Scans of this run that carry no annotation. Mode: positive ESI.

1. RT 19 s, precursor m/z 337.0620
337.062 100
204.025 26
132.003 17
279.057 16
203.077 13
175.046 9
217.056 8
247.067 7
138.053 7
146.019 7
221.088 6
233.051 6
178.009 5
62.982 4
261.046 3
160.035 3
164.030 2
221.054 2
72.081 2
235.067 2
189.061 2
265.065 1
182.042 1
103.985 1
134.019 1
293.072 1
191.076 1
174.014 1

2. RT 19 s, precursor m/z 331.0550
331.054 100
287.056 25
225.055 20
243.066 15
269.045 10
56.965 9
199.075 7
305.066 4
181.065 4
261.077 3
125.107 3
251.034 3
164.024 3
201.055 2
146.013 2
213.055 2
142.018 2
200.023 2
144.034 2
172.028 2
207.044 2
245.045 2
199.040 1
217.087 1
124.007 1
128.002 1
126.023 1
112.007 1

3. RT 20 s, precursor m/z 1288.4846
188.857 100
352.918 51
78.956 36
336.946 14
354.954 9
91.895 9
1195.894 8
216.855 8
69.946 8
370.379 7
355.700 7
212.814 7
62.959 6
50.045 6

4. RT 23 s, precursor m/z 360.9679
233.056 100
360.968 24
192.053 13
148.039 12
189.066 3
219.041 2

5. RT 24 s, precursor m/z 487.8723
233.056 100
360.968 21
148.039 16
189.066 4
192.053 3
234.059 3

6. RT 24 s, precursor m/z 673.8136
360.969 100
233.056 95
192.053 10
234.060 3
148.039 3
361.972 2
60.081 2
189.066 2

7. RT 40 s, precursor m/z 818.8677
188.071 100
205.097 31
146.060 27
120.948 6
84.105 4

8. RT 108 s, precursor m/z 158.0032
106.992 100
125.003 90
97.008 45
78.997 21
130.008 3
158.003 3

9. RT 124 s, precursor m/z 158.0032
106.992 100
125.003 97
97.008 45
78.997 25
158.003 4
130.008 3
148.019 2

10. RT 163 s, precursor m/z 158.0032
106.992 100
125.003 93
97.008 48
78.997 23
158.003 4
130.008 3
148.019 3
60.987 2

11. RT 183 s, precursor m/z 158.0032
106.992 100
125.003 97
97.008 49
78.997 26
158.003 3
148.018 3
130.008 2
129.979 2

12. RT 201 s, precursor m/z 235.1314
235.131 100
179.071 18
95.066 7
137.903 6
54.043 5

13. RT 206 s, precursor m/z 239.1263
239.126 100
123.081 11
57.009 6
65.947 6
72.881 5

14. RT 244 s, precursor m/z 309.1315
309.131 100
123.080 6
121.101 4

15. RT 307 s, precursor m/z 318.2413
318.241 100
282.314 13
254.288 7
151.040 5

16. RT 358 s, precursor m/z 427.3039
427.302 100
313.992 14
314.026 13
373.312 12
247.124 6
169.912 6
216.973 6
123.042 6

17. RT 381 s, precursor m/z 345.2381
345.238 100
62.982 56
112.099 16
123.042 8
208.105 6
302.024 6

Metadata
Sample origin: Homo sapiens
Instrument: Q Exactive
Sample: clinical group: osteoarthritis; material: plasma
Project: 05122022 Osteoarthritis plasma
Tags: plasma, arthritis
Accession: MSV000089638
